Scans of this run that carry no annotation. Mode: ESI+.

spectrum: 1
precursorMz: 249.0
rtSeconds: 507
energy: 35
ms2:
- [101.0, 59]
- [115.0, 290]
- [117.0, 118]
- [173.0, 999]
- [173.9, 29]
- [175.0, 73]
- [230.9, 60]

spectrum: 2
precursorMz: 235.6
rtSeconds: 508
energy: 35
ms2:
- [86.0, 999]
- [87.1, 60]
- [195.1, 33]
- [214.9, 23]
- [216.0, 35]
- [217.1, 26]
- [218.3, 39]

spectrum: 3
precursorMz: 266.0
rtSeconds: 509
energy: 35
ms2:
- [133.1, 21]
- [200.1, 25]
- [249.0, 999]

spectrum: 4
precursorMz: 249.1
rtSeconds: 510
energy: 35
ms2:
- [101.1, 50]
- [115.0, 301]
- [117.0, 108]
- [173.0, 999]
- [174.0, 41]
- [175.0, 62]
- [230.4, 20]
- [231.2, 53]

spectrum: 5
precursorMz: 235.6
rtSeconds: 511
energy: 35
ms2:
- [86.0, 999]
- [87.1, 62]
- [195.1, 30]
- [214.0, 30]
- [215.1, 34]
- [217.1, 28]
- [218.1, 21]

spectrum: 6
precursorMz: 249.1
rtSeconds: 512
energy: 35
ms2:
- [101.1, 51]
- [115.0, 340]
- [116.3, 31]
- [117.1, 145]
- [173.0, 999]
- [174.2, 40]
- [175.2, 69]
- [230.4, 22]
- [231.1, 52]

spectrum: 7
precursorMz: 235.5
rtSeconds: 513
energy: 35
ms2:
- [86.0, 999]
- [87.0, 61]
- [195.0, 23]
- [214.1, 25]
- [215.2, 34]
- [217.1, 27]
- [218.1, 22]

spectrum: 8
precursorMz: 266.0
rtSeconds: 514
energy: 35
ms2:
- [133.1, 22]
- [249.1, 999]

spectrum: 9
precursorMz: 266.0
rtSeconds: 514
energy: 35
ms2:
- [133.1, 23]
- [249.0, 999]

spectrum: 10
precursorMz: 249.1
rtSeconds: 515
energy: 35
ms2:
- [101.0, 62]
- [115.1, 337]
- [116.3, 23]
- [117.1, 93]
- [133.1, 23]
- [173.0, 999]
- [174.3, 27]
- [175.0, 58]
- [231.1, 48]

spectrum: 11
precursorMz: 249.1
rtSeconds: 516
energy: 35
ms2:
- [101.0, 58]
- [115.0, 301]
- [117.0, 117]
- [173.0, 999]
- [174.1, 51]
- [175.1, 54]
- [230.6, 41]
- [231.4, 23]

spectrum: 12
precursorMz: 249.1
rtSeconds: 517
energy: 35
ms2:
- [101.0, 49]
- [115.0, 274]
- [116.2, 21]
- [117.0, 129]
- [133.1, 29]
- [173.0, 999]
- [174.2, 70]
- [175.2, 67]
- [231.0, 52]

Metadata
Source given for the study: Lotus japonicus
Instrument: LTQ-FT (Thermo Fisher Scientific)
Sample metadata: organism: Lotus japonicus; tissue: flower; ecotype: MG-20
Title: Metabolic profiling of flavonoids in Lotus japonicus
